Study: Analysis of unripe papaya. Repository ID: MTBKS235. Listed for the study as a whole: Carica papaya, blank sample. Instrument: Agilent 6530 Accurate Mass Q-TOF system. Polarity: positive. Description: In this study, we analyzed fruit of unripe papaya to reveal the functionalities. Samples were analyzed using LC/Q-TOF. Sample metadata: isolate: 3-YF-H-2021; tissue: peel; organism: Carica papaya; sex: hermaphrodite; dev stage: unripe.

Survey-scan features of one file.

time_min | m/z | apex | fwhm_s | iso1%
3.69 | 139.967 | 1.5e3 | 7 | -
3.69 | 114.982 | 1.9e3 | 14 | -
3.69 | 100.935 | 1.3e3 | 8 | -
3.70 | 182.982 | 2.8e3 | 21 | -
3.70 | 131.931 | 1.4e3 | 15 | -
3.71 | 129.969 | 1.2e3 | 12 | -
3.72 | 186.963 | 1.5e3 | 2 | -
3.73 | 99.927 | 1.3e3 | 21 | -
3.74 | 140.957 | 2.0e3 | 2 | -
3.75 | 172.975 | 1.4e3 | 6 | -
3.76 | 77.501 | 1.2e3 | 6 | -
3.76 | 176.930 | 1.8e3 | 6 | -
3.76 | 100.937 | 1.2e3 | 5 | -
3.78 | 249.995 | 1.6e3 | 19 | -
3.78 | 124.963 | 1.1e3 | 28 | -
3.78 | 200.001 | 1.2e3 | 2 | -
3.78 | 98.011 | 1.2e3 | 2 | -
3.80 | 186.959 | 1.9e3 | 11 | -
3.81 | 131.929 | 1.3e3 | 3 | -
3.83 | 159.968 | 1.3e3 | 9 | -
3.84 | 142.962 | 2.1e3 | 50 | -
3.84 | 172.973 | 1.3e3 | 5 | -
3.84 | 89.940 | 1.3e3 | 70 | -
3.84 | 100.934 | 1.2e3 | 6 | -
3.84 | 143.960 | 1.2e3 | 21 | -
3.85 | 182.983 | 2.9e3 | 27 | -
3.85 | 139.965 | 1.6e3 | 5 | -
3.86 | 139.968 | 1.4e3 | 3 | -
3.86 | 131.932 | 1.3e3 | 4 | -
3.87 | 116.977 | 1.3e3 | 17 | -
3.87 | 232.979 | 2.2e3 | 5 | -
3.91 | 129.970 | 1.2e3 | 8 | -
3.92 | 139.967 | 1.5e3 | 10 | -
3.94 | 122.053 | 2.3e3 | 20 | -
3.94 | 176.930 | 1.4e3 | 7 | -
3.94 | 172.970 | 1.3e3 | 1 | -
3.95 | 186.960 | 1.8e3 | 5 | -
3.98 | 172.974 | 1.5e3 | 5 | -
3.99 | 126.966 | 1.3e3 | 10 | -
3.99 | 99.927 | 1.1e3 | 4 | -
4.00 | 142.964 | 1.6e3 | 4 | -
4.01 | 131.929 | 1.6e3 | 16 | -
4.03 | 159.967 | 1.6e3 | 6 | -
4.03 | 100.936 | 1.5e3 | 3 | -
4.03 | 156.971 | 1.2e3 | 12 | -
4.05 | 142.961 | 1.8e3 | 5 | -
4.05 | 172.972 | 1.2e3 | 5 | -
4.05 | 125.963 | 1.2e3 | 2 | -
4.05 | 249.995 | 1.2e3 | 5 | -
4.06 | 129.970 | 1.2e3 | 17 | -
4.07 | 98.981 | 2.3e3 | 12 | -
4.08 | 88.932 | 2.2e3 | 56 | -
4.08 | 121.139 | 1.6e3 | 9 | -
4.09 | 154.965 | 1.3e3 | 4 | -
4.09 | 109.945 | 1.2e3 | 5 | -
4.10 | 191.955 | 1.2e3 | 7 | -
4.11 | 694.140 | 1.2e3 | 18 | -
4.12 | 112.959 | 1.8e3 | 3 | -
4.12 | 100.937 | 1.3e3 | 2 | -
4.13 | 77.501 | 1.4e3 | 4 | -
4.16 | 140.954 | 2.4e3 | 14 | -
4.16 | 99.926 | 1.3e3 | 7 | -
4.16 | 193.929 | 1.3e3 | 5 | -
4.17 | 186.961 | 1.9e3 | 13 | -
4.17 | 100.933 | 1.5e3 | 8 | -
4.17 | 172.973 | 1.4e3 | 8 | -
4.17 | 159.970 | 1.3e3 | 6 | -
4.19 | 249.995 | 1.5e3 | 7 | -
4.20 | 112.957 | 2.1e3 | 56 | -
4.23 | 252.124 | 1.2e3 | 2 | -
4.24 | 142.962 | 1.9e3 | 16 | -
4.24 | 114.982 | 1.9e3 | 80 | -
4.26 | 77.502 | 1.3e3 | 15 | -
4.26 | 156.970 | 1.2e3 | 2 | -
4.26 | 109.943 | 1.2e3 | 11 | -
4.27 | 252.122 | 1.6e3 | 9 | -
4.27 | 159.970 | 1.4e3 | 2 | -
4.27 | 249.995 | 1.8e3 | 41 | -
4.27 | 176.930 | 1.7e3 | 21 | -
4.28 | 116.979 | 1.2e3 | 9 | -
4.28 | 98.982 | 2.3e3 | 9 | -
4.28 | 156.973 | 1.4e3 | 2 | -
4.28 | 172.973 | 1.4e3 | 4 | -
4.30 | 186.959 | 1.8e3 | 6 | -
4.33 | 175.016 | 1.3e3 | 4 | -
4.33 | 156.971 | 1.2e3 | 4 | -
4.34 | 159.968 | 1.3e3 | 14 | -
4.35 | 117.935 | 2.1e3 | 34 | -
4.37 | 959.963 | 1.5e3 | 20 | -
4.37 | 186.961 | 1.8e3 | 12 | -
4.38 | 139.967 | 1.4e3 | 3 | -
4.38 | 99.968 | 1.2e3 | 38 | -
4.39 | 140.954 | 2.3e3 | 34 | -
4.40 | 959.964 | 1.5e3 | 20 | -
4.41 | 99.927 | 1.3e3 | 13 | -
4.41 | 156.971 | 1.2e3 | 7 | -
4.42 | 142.962 | 1.9e3 | 4 | -
4.42 | 143.960 | 1.3e3 | 20 | -
4.42 | 139.964 | 1.6e3 | 8 | -
4.42 | 126.963 | 1.3e3 | 2 | -
4.45 | 133.067 | 1.2e3 | 20 | -
4.46 | 186.956 | 1.6e3 | 2 | -
4.48 | 139.968 | 1.3e3 | 3 | -
4.49 | 100.935 | 1.2e3 | 5 | -
4.49 | 130.966 | 3.0e3 | 126 | -
4.49 | 159.970 | 1.2e3 | 4 | -
4.50 | 109.944 | 1.3e3 | 16 | -
4.52 | 113.964 | 2.6e3 | 114 | -
4.52 | 172.974 | 1.1e3 | 9 | -
4.54 | 116.980 | 1.3e3 | 6 | -
4.54 | 270.133 | 1.7e3 | 19 | -
4.56 | 149.042 | 1.2e3 | 2 | -
4.56 | 159.966 | 1.3e3 | 3 | -
4.57 | 98.980 | 2.2e3 | 30 | -
4.58 | 199.999 | 1.9e3 | 8 | -
4.61 | 272.185 | 2.0e3 | 9 | -
4.62 | 139.966 | 2.0e3 | 44 | -
4.62 | 143.960 | 1.3e3 | 15 | -
4.62 | 100.937 | 1.3e3 | 5 | -
4.67 | 122.053 | 2.6e3 | 20 | -
4.67 | 109.945 | 1.3e3 | 4 | -
4.68 | 154.968 | 1.1e3 | 5 | -
4.69 | 186.961 | 1.6e3 | 5 | -
4.69 | 191.953 | 1.1e3 | 5 | -
4.71 | 156.971 | 1.4e3 | 2 | -
4.71 | 131.932 | 1.1e3 | 2 | -
4.73 | 191.955 | 1.2e3 | 7 | -
4.74 | 133.067 | 1.3e3 | 15 | -
4.75 | 182.982 | 3.0e3 | 66 | -
4.75 | 159.969 | 1.6e3 | 16 | -
4.75 | 99.968 | 1.1e3 | 14 | -
4.75 | 149.044 | 1.6e3 | 6 | -
4.81 | 156.971 | 1.2e3 | 5 | -
4.81 | 89.939 | 1.3e3 | 22 | -
4.81 | 959.963 | 1.6e3 | 20 | -
4.83 | 270.133 | 1.4e3 | 18 | -
4.83 | 124.965 | 1.2e3 | 4 | -
4.83 | 129.970 | 1.2e3 | 18 | -
4.84 | 143.962 | 1.3e3 | 3 | -
4.84 | 159.972 | 1.3e3 | 2 | -
4.86 | 100.933 | 1.5e3 | 7 | -
4.86 | 77.502 | 1.3e3 | 24 | -
4.86 | 172.974 | 1.5e3 | 16 | -
4.91 | 186.960 | 1.7e3 | 16 | -
4.93 | 249.995 | 1.8e3 | 26 | -
4.93 | 98.979 | 1.7e3 | 10 | -
4.95 | 186.963 | 1.5e3 | 3 | -
5.00 | 131.930 | 1.5e3 | 15 | -
5.02 | 100.934 | 1.6e3 | 8 | -
5.02 | 959.970 | 1.3e3 | 3 | -
5.02 | 126.966 | 1.1e3 | 10 | -
5.06 | 98.983 | 1.4e3 | 2 | -
5.06 | 175.016 | 1.2e3 | 4 | -
5.08 | 149.044 | 1.5e3 | 18 | -
5.09 | 191.955 | 1.2e3 | 10 | -
5.09 | 133.066 | 1.9e3 | 2 | -
5.09 | 142.962 | 1.8e3 | 12 | -
5.09 | 514.166 | 1.6e3 | 12 | -
5.10 | 70.958 | 1.2e3 | 44 | -
5.11 | 172.974 | 1.4e3 | 5 | -
5.12 | 98.980 | 1.8e3 | 6 | -
5.12 | 98.009 | 1.3e3 | 2 | -
5.12 | 77.502 | 1.2e3 | 11 | -
5.13 | 156.971 | 1.2e3 | 19 | -
5.13 | 131.934 | 1.3e3 | 2 | -
5.15 | 159.969 | 1.5e3 | 10 | -
5.18 | 176.930 | 2.3e3 | 22 | -
5.20 | 100.935 | 1.5e3 | 4 | -
5.21 | 98.980 | 1.6e3 | 13 | -
5.22 | 149.044 | 1.7e3 | 4 | -
5.22 | 156.970 | 1.4e3 | 20 | -
5.22 | 143.959 | 1.3e3 | 25 | -
5.22 | 186.962 | 1.2e3 | 2 | -
5.25 | 112.955 | 1.7e3 | 3 | -
5.26 | 140.955 | 2.2e3 | 23 | -
5.30 | 249.997 | 1.4e3 | 2 | -
5.31 | 172.973 | 1.5e3 | 20 | -
5.31 | 186.961 | 1.8e3 | 2 | -
5.32 | 100.936 | 1.4e3 | 9 | -
5.32 | 270.131 | 1.3e3 | 1 | -
5.33 | 249.994 | 1.8e3 | 5 | -
5.33 | 139.969 | 1.4e3 | 1 | -
5.34 | 139.965 | 1.5e3 | 11 | -
5.36 | 176.930 | 2.4e3 | 24 | -
5.38 | 191.955 | 1.2e3 | 9 | -
5.39 | 121.139 | 1.6e3 | 17 | -
5.39 | 959.965 | 1.5e3 | 20 | -
5.40 | 98.983 | 1.7e3 | 2 | -
5.41 | 59.050 | 1.2e3 | 14 | -
5.41 | 249.997 | 1.6e3 | 3 | -
5.42 | 112.957 | 1.8e3 | 21 | -
5.42 | 109.944 | 1.2e3 | 27 | -
5.42 | 159.968 | 1.5e3 | 5 | -
5.42 | 116.979 | 1.2e3 | 6 | -
5.43 | 182.981 | 2.6e3 | 6 | -
5.44 | 199.999 | 2.1e3 | 34 | -
5.44 | 149.044 | 1.8e3 | 11 | -
5.44 | 133.067 | 1.4e3 | 18 | -
5.44 | 142.963 | 2.0e3 | 31 | -
5.44 | 98.981 | 1.7e3 | 9 | -
5.47 | 139.963 | 1.4e3 | 1 | -
5.48 | 191.956 | 1.4e3 | 4 | -
5.49 | 100.935 | 1.4e3 | 3 | -
5.50 | 129.970 | 1.2e3 | 17 | -
5.51 | 270.133 | 1.2e3 | 4 | -
5.52 | 328.138 | 3.0e3 | 26 | -
5.52 | 186.960 | 1.8e3 | 11 | -
5.52 | 77.501 | 1.2e3 | 22 | -
5.54 | 176.024 | 1.2e3 | 1 | -
5.54 | 131.930 | 1.5e3 | 22 | -
5.55 | 140.955 | 2.1e3 | 15 | -
5.55 | 191.952 | 1.3e3 | 4 | -
5.57 | 310.128 | 1.2e3 | 10 | -
5.57 | 156.969 | 1.3e3 | 6 | -
5.59 | 149.046 | 1.2e3 | 3 | -
5.60 | 116.978 | 1.4e3 | 9 | -
5.61 | 159.968 | 1.8e3 | 10 | -
5.61 | 89.940 | 1.1e3 | 50 | -
5.64 | 186.960 | 1.7e3 | 7 | -
5.64 | 959.964 | 1.5e3 | 20 | -
5.64 | 100.934 | 1.4e3 | 7 | -
5.66 | 149.043 | 1.3e3 | 4 | -
5.66 | 140.955 | 2.1e3 | 9 | -
5.66 | 159.971 | 1.2e3 | 2 | -
5.66 | 122.053 | 2.4e3 | 20 | -
5.69 | 139.966 | 1.5e3 | 6 | -
5.69 | 191.955 | 1.3e3 | 9 | -
5.70 | 186.963 | 1.3e3 | 3 | -
5.71 | 176.929 | 1.7e3 | 1 | -
5.73 | 139.964 | 1.9e3 | 2 | -
5.73 | 189.969 | 1.1e3 | 3 | -
5.73 | 131.930 | 1.7e3 | 10 | -
5.74 | 191.957 | 1.3e3 | 3 | -
5.74 | 129.969 | 1.2e3 | 9 | -
5.76 | 694.140 | 1.4e3 | 11 | -
5.78 | 175.015 | 1.3e3 | 9 | -
5.79 | 114.982 | 1.8e3 | 58 | -
5.79 | 186.963 | 1.6e3 | 2 | -
5.79 | 149.044 | 2.0e3 | 22 | -
5.79 | 139.965 | 1.8e3 | 14 | -
5.79 | 133.067 | 1.6e3 | 20 | -
5.79 | 100.936 | 1.3e3 | 6 | -
5.80 | 199.999 | 2.1e3 | 38 | -
5.80 | 186.959 | 1.8e3 | 8 | -
5.81 | 959.963 | 2.0e3 | 7 | -
5.81 | 140.957 | 2.0e3 | 2 | -
5.81 | 172.974 | 1.4e3 | 5 | -
5.81 | 87.925 | 1.9e3 | 18 | -
5.81 | 99.967 | 1.1e3 | 20 | -
5.83 | 142.962 | 1.8e3 | 19 | -
5.84 | 140.955 | 1.9e3 | 3 | -
5.84 | 249.995 | 1.9e3 | 36 | -
5.84 | 191.953 | 1.3e3 | 23 | -
5.84 | 159.969 | 1.2e3 | 8 | -
5.86 | 159.965 | 1.2e3 | 2 | -
5.88 | 100.937 | 1.3e3 | 2 | -
5.88 | 99.926 | 1.1e3 | 10 | -
5.91 | 117.935 | 2.0e3 | 18 | -
5.92 | 100.934 | 1.2e3 | 2 | -
5.93 | 77.503 | 1.2e3 | 1 | -
5.96 | 176.024 | 1.3e3 | 5 | -
5.97 | 87.925 | 1.8e3 | 12 | -
5.97 | 131.930 | 1.4e3 | 16 | -
6.00 | 140.955 | 2.0e3 | 24 | -
6.00 | 129.969 | 1.3e3 | 9 | -
6.01 | 112.957 | 1.8e3 | 24 | -
6.01 | 176.029 | 1.2e3 | 4 | -
6.02 | 139.967 | 1.2e3 | 4 | -
6.03 | 143.959 | 1.4e3 | 39 | -
6.04 | 126.964 | 1.2e3 | 3 | -
6.06 | 172.974 | 1.4e3 | 3 | -
6.08 | 98.979 | 1.6e3 | 7 | -
6.08 | 59.050 | 1.3e3 | 3 | -
6.08 | 116.979 | 1.2e3 | 3 | -
6.08 | 176.930 | 2.4e3 | 22 | -
6.10 | 122.053 | 2.4e3 | 20 | -
6.10 | 100.937 | 1.2e3 | 3 | -
6.10 | 182.982 | 2.9e3 | 23 | -
6.10 | 149.048 | 1.9e3 | 2 | -
6.10 | 139.965 | 1.5e3 | 4 | -
6.10 | 133.067 | 1.2e3 | 4 | -
6.11 | 156.971 | 1.3e3 | 6 | -
6.12 | 103.054 | 1.8e3 | 5 | -
6.13 | 159.966 | 1.1e3 | 3 | -
6.13 | 124.961 | 1.2e3 | 7 | -
6.15 | 249.995 | 1.6e3 | 8 | -
6.16 | 172.971 | 1.4e3 | 9 | -
6.16 | 959.965 | 1.7e3 | 3 | -
6.17 | 191.954 | 1.3e3 | 6 | -
6.17 | 103.054 | 1.6e3 | 4 | -
6.19 | 200.000 | 1.8e3 | 79 | -
6.19 | 328.141 | 1.3e3 | 4 | -
6.21 | 100.936 | 1.3e3 | 3 | -
6.22 | 117.935 | 2.1e3 | 119 | -
6.22 | 133.067 | 1.4e3 | 8 | -
6.22 | 112.955 | 1.3e3 | 2 | -
6.24 | 98.979 | 1.3e3 | 3 | -
6.25 | 139.964 | 1.2e3 | 4 | -
6.25 | 172.974 | 1.2e3 | 4 | -
6.25 | 111.984 | 1.5e3 | 11 | -
6.25 | 156.968 | 1.3e3 | 3 | -
6.26 | 186.958 | 1.7e3 | 2 | -
6.27 | 159.969 | 1.2e3 | 10 | -
6.27 | 112.956 | 1.7e3 | 1 | -
6.28 | 100.932 | 1.1e3 | 3 | -
6.28 | 112.957 | 1.7e3 | 43 | -
6.28 | 249.993 | 1.7e3 | 5 | -
6.29 | 133.070 | 1.1e3 | 2 | -
6.31 | 114.981 | 1.4e3 | 8 | -
6.31 | 186.960 | 1.4e3 | 3 | -
6.32 | 157.966 | 2.5e3 | 119 | -
6.32 | 328.138 | 1.2e3 | 6 | -
6.32 | 98.977 | 1.2e3 | 2 | -
6.35 | 186.959 | 1.8e3 | 9 | -
6.37 | 122.053 | 2.4e3 | 20 | -
6.38 | 143.960 | 1.2e3 | 13 | -
6.40 | 99.928 | 1.2e3 | 9 | -
6.40 | 959.964 | 1.5e3 | 16 | -
6.41 | 131.930 | 1.8e3 | 16 | -
6.41 | 159.967 | 1.2e3 | 4 | -
6.43 | 113.964 | 2.2e3 | 148 | -
6.44 | 100.934 | 1.3e3 | 11 | -
6.45 | 191.957 | 1.2e3 | 3 | -
6.47 | 176.932 | 2.0e3 | 2 | -
6.47 | 111.984 | 1.7e3 | 32 | -
6.47 | 114.982 | 1.6e3 | 26 | -
6.48 | 113.962 | 1.9e3 | 3 | -
6.50 | 182.982 | 2.9e3 | 38 | -
6.50 | 139.964 | 1.4e3 | 3 | -
6.50 | 89.940 | 1.1e3 | 18 | -
6.51 | 172.973 | 1.5e3 | 20 | -
6.51 | 156.969 | 1.3e3 | 11 | -
6.52 | 959.966 | 1.6e3 | 3 | -
6.53 | 142.962 | 2.2e3 | 21 | -
6.54 | 186.964 | 1.4e3 | 2 | -
6.55 | 159.970 | 1.2e3 | 14 | -
6.56 | 131.928 | 1.2e3 | 2 | -
6.57 | 273.188 | 1.2e3 | 9 | -
6.57 | 100.933 | 1.1e3 | 4 | -
6.59 | 98.980 | 1.8e3 | 7 | -
6.61 | 113.961 | 1.5e3 | 2 | -
6.61 | 186.959 | 1.6e3 | 5 | -
6.64 | 89.940 | 1.5e3 | 17 | -
6.67 | 143.957 | 1.2e3 | 2 | -
6.69 | 186.960 | 1.4e3 | 2 | -
6.69 | 131.929 | 1.2e3 | 4 | -
6.69 | 959.964 | 1.7e3 | 17 | -
6.69 | 176.027 | 1.2e3 | 2 | -
6.70 | 154.966 | 1.2e3 | 3 | -
6.74 | 159.969 | 1.5e3 | 8 | -
6.74 | 87.925 | 2.0e3 | 57 | -
6.74 | 186.957 | 1.6e3 | 2 | -
6.74 | 100.934 | 1.1e3 | 6 | -
6.76 | 140.955 | 2.2e3 | 39 | -
6.79 | 70.958 | 1.2e3 | 45 | -
6.80 | 122.054 | 2.7e3 | 16 | -
6.80 | 172.970 | 1.3e3 | 3 | -
6.80 | 109.944 | 1.2e3 | 10 | -
6.81 | 182.980 | 1.9e3 | 1 | -
6.81 | 159.970 | 1.2e3 | 1 | -
6.81 | 143.960 | 1.2e3 | 10 | -
6.83 | 116.977 | 1.2e3 | 5 | -
6.84 | 272.186 | 1.2e3 | 9 | -
6.84 | 172.975 | 1.2e3 | 4 | -
6.84 | 139.967 | 1.2e3 | 1 | -
6.84 | 116.053 | 1.4e3 | 5 | -
6.86 | 149.044 | 2.7e3 | 7 | -
6.86 | 186.962 | 1.4e3 | 4 | -
6.87 | 176.930 | 2.6e3 | 77 | -
6.87 | 122.052 | 2.0e3 | 4 | -
6.87 | 139.965 | 1.9e3 | 5 | -
6.88 | 98.981 | 1.4e3 | 2 | -
6.88 | 172.970 | 1.3e3 | 3 | -
6.88 | 249.995 | 2.0e3 | 57 | -
6.89 | 131.930 | 1.4e3 | 25 | -
6.90 | 98.977 | 1.4e3 | 2 | -
6.91 | 143.959 | 1.3e3 | 8 | -
6.93 | 100.932 | 1.3e3 | 4 | -
6.94 | 515.149 | 1.8e3 | 13 | -
6.95 | 186.961 | 1.5e3 | 2 | -
6.95 | 139.968 | 1.5e3 | 2 | -
6.96 | 142.963 | 1.5e3 | 9 | -
6.96 | 98.980 | 1.5e3 | 2 | -
6.98 | 186.959 | 1.4e3 | 6 | -
6.99 | 156.970 | 1.4e3 | 13 | -
6.99 | 59.050 | 1.3e3 | 10 | -
6.99 | 159.968 | 1.2e3 | 11 | -
7.01 | 191.956 | 1.2e3 | 4 | -
7.01 | 191.953 | 1.5e3 | 10 | -
7.01 | 98.981 | 1.4e3 | 3 | -
7.03 | 139.966 | 1.4e3 | 7 | -
7.04 | 88.932 | 2.3e3 | 27 | -
7.07 | 186.963 | 1.5e3 | 5 | -
7.09 | 98.982 | 1.5e3 | 1 | -
7.09 | 100.932 | 1.3e3 | 3 | -
7.10 | 112.957 | 1.8e3 | 22 | -
7.10 | 149.046 | 2.0e3 | 5 | -
7.11 | 140.955 | 2.0e3 | 6 | -
7.12 | 116.980 | 1.2e3 | 1 | -
7.12 | 98.981 | 1.2e3 | 2 | -
